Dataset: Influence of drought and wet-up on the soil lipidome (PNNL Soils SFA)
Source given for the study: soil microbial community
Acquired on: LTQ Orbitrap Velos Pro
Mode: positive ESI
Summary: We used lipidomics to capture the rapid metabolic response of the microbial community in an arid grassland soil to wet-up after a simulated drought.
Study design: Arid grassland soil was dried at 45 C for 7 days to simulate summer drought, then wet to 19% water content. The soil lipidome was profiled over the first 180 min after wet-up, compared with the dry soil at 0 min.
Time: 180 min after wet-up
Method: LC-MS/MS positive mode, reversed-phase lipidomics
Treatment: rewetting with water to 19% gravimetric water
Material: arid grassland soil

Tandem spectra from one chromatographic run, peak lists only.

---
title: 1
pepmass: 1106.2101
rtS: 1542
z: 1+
x: [296.3301, 297.3338, 552.6066, 553.6098, 554.6129]
i: [29, 23, 466, 1000, 473]

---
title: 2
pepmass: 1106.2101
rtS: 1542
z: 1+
x: [552.6619, 553.6357, 554.6203]
i: [564, 1000, 538]

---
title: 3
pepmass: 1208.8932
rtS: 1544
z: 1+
x: [503.6645, 552.8979, 563.6204, 564.4263, 664.8502, 687.5027, 728.6611, 762.6599, 768.7208, 778.7684, 780.5687, 797.9991, 835.6880, 853.7799, 889.8548, 1145.0850, 1149.0090, 1172.9095, 1177.0540, 1180.9298, 1190.9082, 1191.8066]
i: [41, 38, 46, 44, 66, 32, 32, 47, 39, 45, 34, 44, 424, 54, 36, 33, 75, 141, 38, 57, 1000, 158]

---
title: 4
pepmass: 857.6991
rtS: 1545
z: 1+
x: [311.2844, 331.1915, 349.2737, 501.5511, 509.6795, 529.5533, 547.7053, 573.5704, 575.5704, 576.3594, 577.5415, 591.5190, 601.5955, 603.5807, 605.5380, 615.5135, 629.5399, 633.5364, 634.5393, 821.8111, 839.1398, 839.8784]
i: [24, 23, 35, 45, 28, 71, 26, 72, 1000, 21, 24, 20, 67, 723, 27, 36, 23, 243, 38, 40, 101, 551]

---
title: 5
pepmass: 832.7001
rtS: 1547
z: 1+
x: [95.0844, 95.1210, 151.8790, 184.0730, 242.2472, 273.1934, 289.9426, 296.3302, 317.8157, 326.3388, 351.8756, 392.7080, 423.2910, 528.3796, 549.9995, 579.7643, 604.1046, 732.8533, 761.0623, 796.7993, 814.6073, 814.8018]
i: [183, 159, 121, 419, 755, 136, 171, 581, 154, 200, 152, 147, 177, 140, 135, 141, 136, 146, 126, 203, 151, 1000]

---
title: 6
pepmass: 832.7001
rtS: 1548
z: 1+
x: [272.2577, 397.4158, 401.4100, 549.4838, 550.5291, 575.5266, 576.6115, 577.5867, 596.5909, 772.8388, 773.8245, 796.8196, 797.8445, 800.9999, 804.7290, 814.8285, 815.8088]
i: [38, 83, 67, 28, 30, 34, 40, 24, 22, 28, 21, 49, 58, 35, 30, 1000, 129]

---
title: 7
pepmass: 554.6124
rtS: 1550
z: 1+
x: [296.3303, 297.3338, 298.3369, 300.3252, 301.3285, 535.5991, 536.6026, 554.6129]
i: [102, 157, 38, 13, 16, 74, 53, 1000]

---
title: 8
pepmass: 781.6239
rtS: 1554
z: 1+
x: [557.3741, 613.4370, 669.4997, 725.5613]
i: [28, 284, 1000, 189]

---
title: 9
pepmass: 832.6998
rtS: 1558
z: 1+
x: [549.5374, 553.1558, 554.3560, 556.4619, 566.5250, 796.8210, 800.9021, 804.7334, 814.8957]
i: [20, 30, 39, 24, 38, 32, 46, 22, 1000]

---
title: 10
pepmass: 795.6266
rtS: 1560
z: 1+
x: [196.9663, 509.4509, 529.3774, 535.4526, 543.5680, 585.5322, 597.5363, 599.5367, 603.4604, 611.4636, 645.4948, 657.5722, 671.5982, 699.6959, 713.6566, 735.6805, 739.6796, 759.6530, 763.6219, 764.7413, 767.8181, 777.6859]
i: [496, 67, 68, 47, 83, 96, 53, 142, 58, 64, 86, 44, 74, 57, 75, 46, 93, 114, 285, 81, 54, 1000]

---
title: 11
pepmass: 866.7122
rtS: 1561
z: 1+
x: [546.5400, 547.5508, 565.4636, 566.5270, 567.4830, 568.5795, 569.5527, 570.5643, 571.5485, 572.5737, 573.5270, 599.5931, 600.6157, 601.5782, 602.5593, 603.5883, 831.3566, 831.9679, 834.8141, 847.8735, 848.8119, 849.7725]
i: [32, 31, 64, 158, 171, 36, 76, 132, 159, 25, 33, 212, 679, 857, 96, 76, 62, 77, 51, 31, 273, 1000]

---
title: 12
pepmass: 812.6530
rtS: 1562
x: [534.2684, 535.2753, 535.9921]
i: [123, 1000, 22]

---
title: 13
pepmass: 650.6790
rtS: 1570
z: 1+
x: [267.2547, 295.2930, 300.2835, 323.3473, 328.3379, 351.3483, 356.3580, 618.6664, 632.6810]
i: [36, 739, 36, 1000, 132, 92, 134, 75, 87]

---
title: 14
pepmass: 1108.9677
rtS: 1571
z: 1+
x: [540.5246, 680.7386, 777.7042, 812.5206, 851.5488, 873.0048, 904.0956, 947.0602, 1022.6283, 1033.0784, 1041.0465, 1054.9944, 1062.8416, 1065.0587, 1073.1267, 1074.0837, 1077.1246, 1078.1929, 1090.9756, 1091.8472, 1099.7817, 1108.9601]
i: [19, 24, 15, 17, 18, 21, 14, 14, 17, 19, 15, 16, 17, 42, 107, 21, 34, 17, 602, 28, 15, 1000]

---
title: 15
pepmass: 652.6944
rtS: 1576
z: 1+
x: [295.2924, 296.2876, 298.2702, 323.3527, 324.3714, 328.3661, 356.4084, 396.4409, 410.4557, 424.4684, 438.4873, 616.7030, 620.7250, 634.7294, 635.7401]
i: [145, 161, 60, 187, 269, 60, 96, 329, 281, 307, 215, 48, 56, 1000, 179]

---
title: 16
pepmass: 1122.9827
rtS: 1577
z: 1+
x: [678.7950, 741.0283, 768.5328, 784.7285, 810.5924, 822.9257, 824.7834, 870.2968, 884.7032, 1032.5793, 1046.9596, 1062.8424, 1077.0413, 1079.0620, 1081.0140, 1083.2640, 1085.2762, 1086.8934, 1088.0154, 1094.8922, 1105.0017, 1106.1726]
i: [31, 37, 34, 27, 25, 23, 34, 40, 53, 27, 31, 43, 27, 30, 42, 33, 39, 45, 105, 24, 1000, 58]

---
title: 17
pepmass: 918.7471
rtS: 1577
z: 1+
x: [593.5436, 595.5699, 596.5531, 597.6115, 598.6521, 599.6347, 621.6199, 623.5674, 625.6093, 883.8469, 899.9875, 901.1987, 901.8250, 902.6515]
i: [36, 275, 50, 91, 46, 49, 76, 509, 102, 88, 29, 183, 1000, 26]

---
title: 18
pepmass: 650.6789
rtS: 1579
x: [267.2678, 295.2991, 323.3305, 328.3567, 351.3615, 356.3883, 650.6837]
i: [51, 885, 1000, 44, 73, 40, 595]

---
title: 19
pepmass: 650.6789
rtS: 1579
x: [267.3345, 282.2472, 295.2676, 300.3234, 323.3155, 328.3359, 351.3049, 356.3821, 618.6428, 632.6848, 633.6256]
i: [33, 21, 696, 21, 1000, 125, 85, 135, 244, 157, 35]

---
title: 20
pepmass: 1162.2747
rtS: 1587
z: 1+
x: [580.6376, 581.6409, 582.6439]
i: [500, 1000, 496]

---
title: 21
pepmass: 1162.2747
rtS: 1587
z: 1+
x: [580.8055, 581.7393, 582.6911]
i: [518, 1000, 459]

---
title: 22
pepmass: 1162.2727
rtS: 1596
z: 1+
x: [580.6375, 581.6407, 582.6436]
i: [478, 1000, 471]

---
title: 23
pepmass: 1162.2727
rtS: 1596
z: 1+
x: [580.7579, 581.6975, 582.6686]
i: [554, 1000, 500]

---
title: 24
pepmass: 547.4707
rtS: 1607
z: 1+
x: [121.0408, 123.0466, 134.9992, 137.0488, 149.0460, 151.0574, 163.0809, 177.1403, 219.0945, 223.0813, 237.1197, 275.2295, 293.1732, 295.1712, 311.1957, 455.4808, 473.3954, 491.3976, 528.5920, 529.4360, 530.3475, 547.4749]
i: [88, 71, 144, 94, 110, 30, 55, 32, 317, 21, 1000, 40, 312, 22, 195, 27, 214, 43, 21, 39, 44, 818]

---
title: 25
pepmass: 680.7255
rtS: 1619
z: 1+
x: [323.3416, 324.3504, 325.3027, 352.4016, 356.3915, 357.4120, 424.4330, 438.4876, 452.4814, 644.7088, 662.7117, 663.7369]
i: [855, 1000, 155, 65, 352, 172, 339, 273, 82, 46, 829, 214]

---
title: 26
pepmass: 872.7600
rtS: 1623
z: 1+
x: [547.5895, 548.5623, 549.5468, 572.5641, 573.5650, 574.5668, 575.5558, 576.5684, 577.5380, 599.5939, 600.5919, 601.5791, 602.5665, 603.5411, 837.8965, 854.9958, 855.7974, 856.6649]
i: [24, 60, 57, 46, 96, 205, 225, 34, 39, 65, 256, 331, 24, 26, 82, 148, 1000, 25]

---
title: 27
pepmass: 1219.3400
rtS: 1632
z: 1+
x: [296.3301, 353.3957, 608.6691, 609.6719, 610.6752, 611.6788]
i: [22, 21, 326, 958, 1000, 332]

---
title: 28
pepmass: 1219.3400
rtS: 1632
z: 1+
x: [608.7853, 609.7564, 610.7063, 611.6878]
i: [350, 985, 1000, 352]

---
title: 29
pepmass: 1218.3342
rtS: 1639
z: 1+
x: [608.6691, 609.6719, 610.6754]
i: [514, 1000, 479]

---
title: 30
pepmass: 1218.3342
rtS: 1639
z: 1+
x: [608.7713, 609.7575, 610.7351]
i: [498, 1000, 500]
